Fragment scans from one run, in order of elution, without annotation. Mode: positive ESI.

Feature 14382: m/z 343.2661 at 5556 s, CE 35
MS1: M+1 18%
109.020 4
123.075 5
137.048 3
175.098 4
249.039 3
255.114 4
301.247 8
307.237 6
324.765 16
325.377 100

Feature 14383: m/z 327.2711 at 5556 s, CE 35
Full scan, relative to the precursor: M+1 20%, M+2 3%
129.013 3
213.986 5
228.143 4
268.109 2
282.280 5
292.233 5
297.141 3
310.168 100
311.199 3

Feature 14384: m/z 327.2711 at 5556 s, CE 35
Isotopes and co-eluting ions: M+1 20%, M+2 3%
130.902 5
183.163 8
215.053 6
229.075 7
251.069 12
252.923 15
255.143 17
292.804 6
311.161 100
312.171 6

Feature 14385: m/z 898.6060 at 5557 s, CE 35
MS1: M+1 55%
309.165 11
334.908 5
441.223 6
661.294 3
793.510 3
808.613 4
827.040 4
837.018 4
880.612 15
881.335 100

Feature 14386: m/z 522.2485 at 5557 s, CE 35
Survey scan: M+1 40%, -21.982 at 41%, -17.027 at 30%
319.882 6
392.442 11
448.298 6
462.298 8
463.525 7
464.413 6
485.653 8
503.306 12
504.596 100
505.301 94

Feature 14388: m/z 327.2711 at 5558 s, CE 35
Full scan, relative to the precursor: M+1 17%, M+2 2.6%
142.960 5
183.035 5
215.054 5
251.037 15
253.105 20
255.033 10
283.136 7
293.099 7
297.215 7
311.140 100

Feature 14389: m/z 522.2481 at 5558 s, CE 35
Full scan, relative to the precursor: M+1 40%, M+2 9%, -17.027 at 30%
265.295 11
323.371 10
459.516 15
460.136 13
462.564 12
464.386 14
476.320 12
503.601 47
505.261 100
513.219 11

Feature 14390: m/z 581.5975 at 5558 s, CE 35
348.959 24
367.193 21
435.939 41
507.335 22
521.312 40
535.394 45
545.292 33
549.533 22
563.390 100
564.385 29

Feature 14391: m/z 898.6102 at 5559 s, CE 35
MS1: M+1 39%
291.345 7
335.013 7
353.174 6
441.168 6
755.060 6
837.470 6
838.294 6
863.357 6
880.709 7
881.389 100

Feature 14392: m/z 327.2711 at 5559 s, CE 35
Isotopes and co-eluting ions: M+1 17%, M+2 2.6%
129.085 3
214.047 5
227.084 3
228.139 4
282.228 5
292.274 5
297.114 4
300.319 3
310.184 100
311.104 3

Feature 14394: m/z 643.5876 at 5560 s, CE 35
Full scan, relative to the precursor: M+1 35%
383.272 30
497.470 19
555.048 34
583.438 23
585.604 47
607.894 29
609.352 21
611.269 23
625.320 100
626.583 29

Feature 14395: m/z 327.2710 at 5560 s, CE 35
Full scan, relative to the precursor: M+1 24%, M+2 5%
157.044 5
175.095 4
185.186 4
229.190 9
250.916 18
252.896 18
255.168 17
283.257 4
297.208 5
311.161 100

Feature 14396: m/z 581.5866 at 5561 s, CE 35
237.080 14
321.287 17
335.278 22
351.324 22
423.440 26
467.135 13
481.386 15
521.329 52
545.156 14
563.475 100

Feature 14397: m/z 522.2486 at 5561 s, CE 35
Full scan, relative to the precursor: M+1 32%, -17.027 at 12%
312.199 5
317.201 4
321.131 7
399.345 4
434.025 9
462.230 10
486.865 4
503.372 8
504.290 39
505.065 100

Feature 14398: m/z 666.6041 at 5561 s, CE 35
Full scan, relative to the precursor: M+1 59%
305.317 16
319.293 26
345.294 21
390.961 15
461.226 21
535.189 16
607.444 19
631.403 15
649.494 100
650.465 31

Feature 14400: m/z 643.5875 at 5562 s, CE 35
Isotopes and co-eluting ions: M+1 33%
291.355 36
415.224 41
453.436 39
471.376 48
503.012 40
555.502 98
587.512 36
602.371 42
611.484 63
625.315 100

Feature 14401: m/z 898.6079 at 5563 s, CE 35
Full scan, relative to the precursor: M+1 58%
292.138 10
309.043 6
319.186 6
333.081 5
365.197 5
491.171 5
785.076 5
863.626 7
882.174 100
882.806 6

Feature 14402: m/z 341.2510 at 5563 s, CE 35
121.016 4
135.076 4
168.962 4
173.167 5
183.023 6
209.121 6
247.225 5
295.275 5
305.208 6
323.256 100

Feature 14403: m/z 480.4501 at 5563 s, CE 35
251.053 7
309.264 17
352.307 10
364.023 7
376.276 8
408.721 100
420.310 7
422.340 11
462.238 22
471.779 32

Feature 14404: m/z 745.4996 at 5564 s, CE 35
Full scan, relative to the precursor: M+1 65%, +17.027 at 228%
271.068 21
351.144 27
367.072 20
559.402 20
573.318 39
615.114 23
671.793 21
685.543 61
727.398 100
728.778 25

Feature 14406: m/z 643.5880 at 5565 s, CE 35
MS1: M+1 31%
341.161 30
353.211 29
454.961 48
481.007 41
583.650 29
597.324 47
607.150 29
608.164 33
624.929 54
625.566 100

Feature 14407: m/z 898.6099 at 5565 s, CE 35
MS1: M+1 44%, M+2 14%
265.272 6
300.195 8
325.030 10
336.075 5
341.271 9
439.123 5
838.488 8
839.612 5
881.774 28
882.385 100

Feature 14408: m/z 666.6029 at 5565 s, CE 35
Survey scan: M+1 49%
365.322 27
395.266 30
435.174 24
493.412 22
519.602 35
579.393 35
595.208 27
607.317 47
631.141 26
649.591 100

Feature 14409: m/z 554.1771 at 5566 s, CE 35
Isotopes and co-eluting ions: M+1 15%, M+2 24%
251.125 26
435.233 28
465.106 33
480.215 62
493.418 100
495.253 25
509.271 33
517.923 51
535.366 80
536.317 66

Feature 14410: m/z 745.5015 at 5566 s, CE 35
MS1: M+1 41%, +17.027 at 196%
349.332 40
383.471 33
517.471 54
573.648 42
615.022 63
644.774 42
671.302 64
683.894 50
685.395 85
727.599 100

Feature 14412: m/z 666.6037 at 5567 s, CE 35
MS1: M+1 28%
423.477 29
493.091 22
520.554 23
577.823 25
592.191 19
606.401 18
609.446 21
617.209 24
648.645 100
649.946 35

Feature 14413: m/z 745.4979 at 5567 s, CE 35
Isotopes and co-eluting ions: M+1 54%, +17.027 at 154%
269.934 61
367.378 62
556.136 54
559.457 68
571.929 65
573.493 51
613.573 75
699.391 96
700.731 91
726.883 100

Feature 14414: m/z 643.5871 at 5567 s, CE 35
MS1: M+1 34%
371.309 32
457.457 34
459.360 94
470.348 29
556.285 30
591.409 34
609.193 62
626.492 76
627.279 100
627.912 63

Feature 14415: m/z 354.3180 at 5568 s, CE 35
129.069 2
266.970 2
295.231 7
296.799 3
313.270 100
331.075 40
336.258 87
337.087 3

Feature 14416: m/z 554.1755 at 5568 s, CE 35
371.199 31
405.258 33
449.353 37
450.548 32
492.938 41
493.573 34
495.253 44
535.300 100
536.490 57
537.344 35

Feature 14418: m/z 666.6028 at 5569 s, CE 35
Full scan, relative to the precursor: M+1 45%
411.379 18
550.546 31
580.783 19
589.181 24
599.547 22
606.513 19
609.237 17
620.046 45
648.478 100
649.420 20

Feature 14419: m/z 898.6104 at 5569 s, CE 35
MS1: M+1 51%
291.090 11
441.289 7
442.039 7
491.476 6
607.156 6
619.693 6
651.358 6
735.354 7
756.045 8
882.300 100

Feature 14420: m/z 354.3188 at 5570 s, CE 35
295.216 8
313.211 100
331.045 38
336.344 68
337.398 4

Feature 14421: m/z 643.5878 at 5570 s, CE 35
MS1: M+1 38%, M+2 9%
236.895 20
364.436 17
393.380 23
457.288 19
459.364 85
523.321 17
587.409 20
609.368 21
626.673 100
627.792 21

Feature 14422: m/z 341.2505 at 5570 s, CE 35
135.141 4
143.036 5
168.922 4
172.924 5
209.042 6
247.269 4
283.142 4
295.131 5
305.196 6
323.246 100

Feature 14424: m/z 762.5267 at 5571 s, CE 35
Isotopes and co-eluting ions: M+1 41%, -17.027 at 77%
423.467 22
450.160 26
509.554 23
605.458 22
608.273 35
656.949 19
674.472 31
700.333 20
744.299 40
745.287 100

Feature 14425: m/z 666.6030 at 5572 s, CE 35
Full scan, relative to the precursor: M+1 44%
281.328 20
464.402 21
517.910 15
534.592 14
592.944 20
608.532 17
610.568 28
648.512 100
649.351 24
662.903 14

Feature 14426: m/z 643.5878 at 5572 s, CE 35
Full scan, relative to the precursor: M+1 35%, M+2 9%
228.237 27
453.047 27
459.303 100
543.491 44
583.725 38
584.453 32
587.405 43
598.279 43
609.318 25
626.708 94

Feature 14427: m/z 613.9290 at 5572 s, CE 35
311.228 68
335.129 48
539.318 82
553.396 100
554.234 55
555.493 53
578.339 62
595.461 62
596.208 100
597.149 63

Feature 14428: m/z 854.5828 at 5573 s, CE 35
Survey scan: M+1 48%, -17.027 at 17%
279.028 6
291.286 22
353.400 7
392.255 7
397.441 16
724.528 9
749.111 9
793.258 10
836.782 39
837.384 100

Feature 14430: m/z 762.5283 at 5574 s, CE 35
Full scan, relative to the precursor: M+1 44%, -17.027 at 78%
421.439 33
506.843 29
548.712 29
648.666 27
673.322 50
686.230 28
700.846 61
704.138 30
742.431 30
744.322 100

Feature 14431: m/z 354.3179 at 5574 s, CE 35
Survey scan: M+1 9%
129.003 3
278.240 2
295.249 7
296.010 2
313.183 100
330.994 41
336.301 77

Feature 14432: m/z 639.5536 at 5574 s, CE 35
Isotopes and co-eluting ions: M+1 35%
325.174 21
371.231 36
389.143 87
483.174 17
563.108 17
565.214 21
579.263 32
593.365 20
611.396 16
621.335 100

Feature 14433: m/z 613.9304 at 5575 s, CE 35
194.958 70
237.245 78
323.136 71
325.173 73
337.209 67
369.235 62
379.110 72
553.369 74
569.262 66
595.475 100

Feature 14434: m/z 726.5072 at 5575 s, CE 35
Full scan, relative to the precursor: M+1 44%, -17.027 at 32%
522.664 20
597.565 79
647.477 18
665.978 21
681.159 17
690.100 18
691.329 26
695.037 17
708.327 100
709.190 25

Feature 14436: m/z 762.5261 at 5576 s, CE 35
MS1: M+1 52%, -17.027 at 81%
460.411 48
504.177 53
600.454 34
700.489 42
702.548 37
719.489 100
727.558 38
743.226 33
744.750 80
745.388 50

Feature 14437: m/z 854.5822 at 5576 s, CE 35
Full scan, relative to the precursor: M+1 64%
297.361 3
323.294 4
485.193 5
573.080 3
592.806 5
748.953 4
749.575 3
775.372 4
786.265 3
837.350 100

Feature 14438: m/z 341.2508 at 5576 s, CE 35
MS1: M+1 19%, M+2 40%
143.075 4
158.987 4
168.936 5
173.024 10
187.002 4
209.029 7
247.123 7
295.277 5
305.050 5
323.253 100

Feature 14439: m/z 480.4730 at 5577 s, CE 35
291.260 14
348.194 20
353.384 19
408.782 36
423.297 27
444.373 28
445.187 16
452.295 13
462.484 100
463.437 34

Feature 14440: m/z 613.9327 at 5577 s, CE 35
375.306 35
509.133 33
539.458 35
553.282 40
555.516 46
556.506 32
569.498 32
577.545 71
595.361 100
596.439 85

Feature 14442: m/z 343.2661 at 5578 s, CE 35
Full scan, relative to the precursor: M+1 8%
109.024 4
123.116 6
137.059 5
175.058 6
249.243 6
252.891 3
254.977 4
301.111 7
307.297 10
325.140 100

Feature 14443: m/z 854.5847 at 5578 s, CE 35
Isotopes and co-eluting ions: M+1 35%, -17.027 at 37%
291.205 18
322.922 6
335.000 8
353.075 7
504.654 6
705.519 6
724.492 6
749.033 11
836.787 32
837.422 100

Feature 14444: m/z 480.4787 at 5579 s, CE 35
265.325 18
365.192 15
392.667 21
408.832 37
419.702 19
422.329 33
439.409 18
462.331 100
463.366 36
471.837 16

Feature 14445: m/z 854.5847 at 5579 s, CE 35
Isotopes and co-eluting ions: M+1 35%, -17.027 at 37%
449.436 6
510.949 7
537.421 6
573.955 8
579.449 7
679.283 9
695.898 7
819.872 7
837.440 13
838.289 100

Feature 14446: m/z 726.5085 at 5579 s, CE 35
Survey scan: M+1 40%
309.056 22
339.191 19
372.141 33
578.378 17
597.549 100
639.342 21
666.337 36
689.635 25
708.353 50
709.202 34

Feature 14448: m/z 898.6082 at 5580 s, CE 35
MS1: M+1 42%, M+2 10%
291.199 10
306.813 2
334.965 4
353.039 5
396.940 3
441.207 3
755.351 2
790.107 2
837.196 6
881.262 100

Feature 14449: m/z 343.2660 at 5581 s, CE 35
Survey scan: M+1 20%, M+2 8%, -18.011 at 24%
109.006 8
111.026 2
122.958 6
137.117 5
174.994 5
247.147 3
255.048 6
301.174 9
307.358 4
325.252 100

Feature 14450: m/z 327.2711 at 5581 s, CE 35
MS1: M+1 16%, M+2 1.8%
108.994 3
144.076 3
213.172 3
214.142 3
228.084 3
249.274 3
250.135 7
282.197 5
296.961 3
310.239 100

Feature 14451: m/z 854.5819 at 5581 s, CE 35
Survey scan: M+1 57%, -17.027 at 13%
291.101 13
344.087 6
403.457 6
415.054 8
662.434 8
740.012 11
797.482 6
836.808 14
837.765 15
838.400 100

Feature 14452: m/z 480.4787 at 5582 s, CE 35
293.147 25
408.793 26
418.306 16
420.328 15
421.507 13
422.341 22
439.295 18
449.084 15
462.276 100
462.986 53

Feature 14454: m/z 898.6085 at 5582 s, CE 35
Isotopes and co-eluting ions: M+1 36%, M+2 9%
291.343 11
379.150 4
392.464 4
529.017 6
793.030 7
836.998 4
862.480 4
879.808 5
880.644 11
881.385 100

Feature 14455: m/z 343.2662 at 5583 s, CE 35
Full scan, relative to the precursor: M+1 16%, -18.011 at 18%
109.068 4
123.049 6
137.177 4
175.111 3
249.283 5
255.205 4
269.137 2
301.104 8
307.356 5
325.175 100

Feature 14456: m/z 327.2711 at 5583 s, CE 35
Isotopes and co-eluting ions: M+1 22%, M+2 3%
124.978 5
137.079 3
181.107 4
250.749 9
252.853 12
255.192 13
283.130 6
293.106 4
297.303 4
311.298 100

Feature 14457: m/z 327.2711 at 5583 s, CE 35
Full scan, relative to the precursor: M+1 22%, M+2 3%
200.173 3
214.144 3
228.136 3
250.201 6
254.075 3
292.188 5
297.088 4
300.288 3
310.132 100
311.224 3

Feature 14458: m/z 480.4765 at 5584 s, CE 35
366.257 22
378.374 17
379.282 36
420.408 68
436.395 17
445.163 26
450.389 17
462.216 100
463.231 49
471.765 35

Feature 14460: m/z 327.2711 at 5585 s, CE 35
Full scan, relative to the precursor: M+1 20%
183.027 5
197.122 5
215.023 6
249.241 5
251.039 12
252.915 15
254.976 16
297.201 10
311.203 100
312.098 6

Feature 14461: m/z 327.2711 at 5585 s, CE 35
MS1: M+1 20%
129.976 3
214.002 3
228.071 5
249.289 2
250.245 3
282.342 3
292.282 4
297.231 3
310.161 100
311.060 4

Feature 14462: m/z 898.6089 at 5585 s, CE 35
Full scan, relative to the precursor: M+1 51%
289.258 4
291.307 17
317.136 5
378.950 3
441.376 4
542.660 5
606.674 3
755.298 4
880.058 10
881.407 100

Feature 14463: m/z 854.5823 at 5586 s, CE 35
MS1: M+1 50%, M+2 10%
300.161 5
309.069 8
352.912 8
395.076 5
425.860 5
441.991 5
643.467 6
711.276 5
795.725 9
838.228 100

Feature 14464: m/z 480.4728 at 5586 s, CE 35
195.051 16
252.054 17
308.300 15
341.256 12
380.323 16
419.686 17
434.423 14
444.369 18
462.355 100
463.312 19

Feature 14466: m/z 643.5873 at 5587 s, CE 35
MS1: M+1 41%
295.286 32
353.039 23
467.191 29
495.164 24
555.181 54
597.387 26
607.030 27
608.440 35
625.399 100
626.358 24

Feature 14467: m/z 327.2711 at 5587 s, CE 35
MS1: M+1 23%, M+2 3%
137.053 7
181.119 6
183.033 7
250.937 11
252.793 17
255.175 10
293.192 5
298.294 4
311.140 100
312.283 4

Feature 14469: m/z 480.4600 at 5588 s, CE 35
352.275 26
393.122 25
408.725 83
419.929 47
421.321 34
422.743 70
435.191 28
444.133 25
462.507 100
463.401 32

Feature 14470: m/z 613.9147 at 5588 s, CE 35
353.411 22
367.168 45
441.314 42
454.824 20
500.918 26
525.551 27
552.305 20
577.969 52
595.265 100
596.245 36

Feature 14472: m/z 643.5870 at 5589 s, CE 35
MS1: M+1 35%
299.147 23
339.275 30
495.378 22
501.406 28
513.257 31
515.201 37
539.195 23
583.265 27
608.018 21
625.446 100

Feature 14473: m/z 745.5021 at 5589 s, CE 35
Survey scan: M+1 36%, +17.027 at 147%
225.007 28
234.786 55
311.128 31
573.379 44
579.126 39
685.376 48
687.799 32
701.578 37
726.639 29
727.532 100

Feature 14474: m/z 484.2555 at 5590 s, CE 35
225.151 10
294.209 4
296.299 4
395.216 100
412.352 5
426.413 9
438.018 6
448.892 9
464.242 4
466.703 65

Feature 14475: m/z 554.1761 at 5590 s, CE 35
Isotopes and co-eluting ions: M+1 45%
309.334 26
351.281 22
465.118 40
493.419 35
494.231 20
495.246 29
519.179 21
535.414 100
536.544 52
537.494 19

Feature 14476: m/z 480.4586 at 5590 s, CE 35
237.064 11
281.299 9
406.909 15
420.244 54
423.348 13
435.304 14
436.270 10
462.547 100
463.443 16
471.805 16

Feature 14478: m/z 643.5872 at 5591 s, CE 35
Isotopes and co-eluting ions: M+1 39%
253.050 51
323.335 44
325.379 51
453.450 50
495.224 44
556.658 44
585.561 100
624.870 100
625.746 77
632.730 53

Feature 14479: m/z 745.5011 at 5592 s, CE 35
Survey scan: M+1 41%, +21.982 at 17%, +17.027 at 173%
255.165 31
343.227 41
472.968 28
481.300 38
573.535 50
605.373 28
608.353 24
687.500 100
726.876 65
727.543 68

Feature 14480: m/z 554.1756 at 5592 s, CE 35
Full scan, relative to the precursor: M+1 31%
321.054 25
335.269 24
381.063 35
421.475 25
479.000 40
493.386 29
495.291 47
535.320 100
536.081 23
536.696 71

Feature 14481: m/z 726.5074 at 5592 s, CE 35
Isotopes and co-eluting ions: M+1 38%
393.181 32
519.392 31
597.600 26
610.345 29
638.472 41
666.424 29
682.437 52
695.011 41
708.531 100
709.580 77

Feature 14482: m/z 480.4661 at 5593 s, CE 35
365.874 29
418.432 20
420.183 31
421.211 32
422.506 33
431.235 21
434.353 20
449.129 20
462.413 100
463.346 60

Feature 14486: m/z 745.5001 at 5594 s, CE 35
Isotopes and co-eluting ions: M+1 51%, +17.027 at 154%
309.291 29
479.349 27
487.420 40
543.663 36
559.248 38
573.397 60
643.535 30
685.448 31
703.588 28
727.533 100

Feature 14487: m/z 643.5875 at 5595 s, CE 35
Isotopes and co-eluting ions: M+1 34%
221.111 48
263.073 50
335.335 54
459.389 96
573.375 60
584.391 44
594.927 54
599.583 54
626.564 85
627.392 100

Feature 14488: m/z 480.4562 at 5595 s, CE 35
309.716 32
349.708 26
403.354 25
415.189 26
421.348 29
422.428 27
434.048 27
435.267 23
462.395 100
463.410 34

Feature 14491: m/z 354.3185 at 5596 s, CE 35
313.192 100
331.112 32
336.234 84
337.312 6

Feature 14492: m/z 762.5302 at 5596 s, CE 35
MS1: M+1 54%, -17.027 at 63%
407.338 27
483.138 30
496.210 27
577.222 29
643.641 32
689.303 38
702.959 60
703.701 37
743.335 38
745.293 100

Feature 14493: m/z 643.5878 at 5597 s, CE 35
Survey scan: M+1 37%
305.144 15
393.007 17
438.241 18
459.228 83
517.485 18
531.776 29
581.318 20
584.717 21
626.336 100
627.411 97

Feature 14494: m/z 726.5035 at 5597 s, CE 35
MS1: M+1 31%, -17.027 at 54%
249.302 19
310.053 24
334.187 18
517.764 15
597.399 50
659.940 18
691.483 18
695.698 25
708.362 54
709.247 100

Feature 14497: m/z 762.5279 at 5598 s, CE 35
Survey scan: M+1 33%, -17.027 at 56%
292.331 30
347.253 26
353.254 44
459.419 36
540.659 30
618.369 24
687.652 44
701.784 63
721.064 32
744.261 100

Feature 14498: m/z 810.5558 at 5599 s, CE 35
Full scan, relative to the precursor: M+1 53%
265.129 4
335.003 3
573.537 3
618.415 4
705.435 3
748.791 4
749.476 6
761.481 3
792.492 8
793.364 100

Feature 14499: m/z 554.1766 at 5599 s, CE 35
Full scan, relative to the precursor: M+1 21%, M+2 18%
435.407 16
445.189 18
465.291 16
479.188 27
491.142 17
493.344 41
494.974 16
507.476 16
535.252 100
536.222 32

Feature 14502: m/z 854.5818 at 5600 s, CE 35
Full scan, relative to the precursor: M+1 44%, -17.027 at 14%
291.286 4
317.121 3
335.213 4
425.154 7
529.135 9
704.877 4
710.906 3
793.084 4
836.717 21
837.393 100

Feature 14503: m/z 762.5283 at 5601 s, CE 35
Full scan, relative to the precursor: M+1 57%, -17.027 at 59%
470.162 93
570.557 50
573.535 55
600.611 40
605.174 53
645.353 39
653.092 100
671.850 37
716.191 48
744.603 71

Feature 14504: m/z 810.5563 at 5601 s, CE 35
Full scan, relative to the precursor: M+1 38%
291.286 7
335.090 6
353.252 9
529.271 3
640.036 4
667.294 6
704.958 5
731.007 3
792.690 11
793.367 100

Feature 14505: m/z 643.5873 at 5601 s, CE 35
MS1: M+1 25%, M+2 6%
357.122 39
459.196 62
486.478 56
519.051 42
564.441 44
577.385 74
600.464 39
608.867 46
626.434 100
627.458 90

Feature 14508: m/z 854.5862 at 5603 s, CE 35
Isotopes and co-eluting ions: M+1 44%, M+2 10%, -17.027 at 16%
291.341 8
353.148 3
355.047 2
441.287 4
548.063 3
617.236 3
705.262 3
793.054 3
794.289 5
837.280 100

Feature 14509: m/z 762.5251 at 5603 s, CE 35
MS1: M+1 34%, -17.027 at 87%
234.012 46
332.348 100
661.647 56
674.376 66
702.700 43
711.469 42
716.560 83
718.236 47
743.681 60
744.817 51

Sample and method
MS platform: LTQ-FT (Thermo Fisher Scientific)
Run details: a blank or control run
Project: LC-MS analysis of parsley
Repository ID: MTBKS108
